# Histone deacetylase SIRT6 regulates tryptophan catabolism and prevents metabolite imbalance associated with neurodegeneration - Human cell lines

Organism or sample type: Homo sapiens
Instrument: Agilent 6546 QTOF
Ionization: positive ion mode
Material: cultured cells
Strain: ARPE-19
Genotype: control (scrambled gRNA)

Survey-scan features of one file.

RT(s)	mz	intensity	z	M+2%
542	813.897	2.0e4	-	-
542	873.376	1.9e4	-	-
542	832.768	1.9e4	-	-
542	873.210	1.9e4	-	-
542	873.191	1.8e4	-	-
542	873.241	1.8e4	-	-
543	171.101	7.8e4	-	-
543	852.542	2.2e4	-	-
543	813.833	2.1e4	-	-
543	832.687	2.1e4	-	-
543	942.230	2.0e4	-	-
543	795.739	1.9e4	-	-
545	873.287	2.1e4	-	-
545	997.516	2.0e4	-	-
545	941.111	1.8e4	-	-
545	832.654	1.8e4	-	-
546	257.136	4.4e4	-	-
546	992.526	4.3e4	1	49
546	991.489	2.3e4	3	-
546	895.096	2.2e4	-	-
546	994.405	2.1e4	-	-
547	933.667	1.7e5	1	-
547	988.411	1.5e5	-	-
547	989.940	1.4e5	1	21
547	988.943	1.4e5	-	-
547	989.999	1.3e5	1	22
547	990.058	1.3e5	1	23
547	933.612	1.2e5	3	-
547	988.353	1.2e5	-	-
547	989.002	1.2e5	-	-
547	934.001	1.1e5	1	27
547	990.117	1.0e5	1	31
547	934.057	9.1e4	1	36
547	990.177	9.0e4	1	38
547	933.556	8.8e4	3	-
547	934.944	8.3e4	1	-
547	884.686	8.2e4	-	-
547	884.738	8.0e4	1	-
547	934.889	7.9e4	1	-
547	991.295	7.9e4	1	27
547	991.239	7.8e4	1	-
547	884.633	7.8e4	-	-
547	989.060	7.5e4	-	-
547	884.791	7.2e4	1	-
547	884.580	6.9e4	-	-
547	990.235	6.8e4	-	-
547	935.111	6.8e4	1	30
547	991.354	6.4e4	1	44
547	884.844	6.4e4	1	22
547	935.166	6.0e4	1	35
547	934.113	5.9e4	-	-
547	988.294	5.9e4	1	88
547	933.500	5.7e4	-	-
547	991.410	5.1e4	1	48
547	989.118	5.1e4	-	-
547	884.897	5.0e4	1	-
547	935.222	5.0e4	1	42
547	934.168	4.9e4	-	-
547	884.474	4.9e4	-	-
547	991.468	4.8e4	1	46
547	884.950	4.3e4	1	-
547	989.178	4.1e4	-	-
547	990.353	3.9e4	-	-
547	933.444	3.8e4	-	-
547	935.278	3.7e4	2	-
547	992.585	3.6e4	1	57
547	992.702	3.3e4	1	-
547	990.411	3.2e4	-	-
547	935.333	3.1e4	2	-
547	991.584	3.1e4	-	-
547	992.643	3.0e4	1	60
547	840.451	3.0e4	-	-
547	937.386	2.8e4	-	-
547	988.236	2.8e4	1	-
547	885.678	2.7e4	-	-
547	886.000	2.6e4	1	-
547	840.501	2.5e4	-	-
547	885.055	2.5e4	-	-
547	840.401	2.5e4	-	-
547	935.389	2.5e4	3	-
547	993.879	2.5e4	1	-
547	993.938	2.4e4	2	-
547	886.052	2.4e4	-	-
547	895.045	2.4e4	-	-
547	937.330	2.4e4	-	-
547	936.499	2.3e4	1	-
547	992.819	2.3e4	-	-
547	895.120	2.3e4	-	-
547	994.463	2.3e4	-	-
547	992.877	2.3e4	-	-
547	840.652	2.1e4	-	-
547	995.050	2.1e4	-	-
547	331.208	2.1e4	-	-
547	987.589	1.9e4	-	-
547	995.172	1.7e4	-	-
548	884.528	5.2e4	-	-
548	840.551	3.8e4	-	-
548	991.523	3.7e4	-	-
548	840.601	2.9e4	-	-
548	993.760	2.8e4	1	-
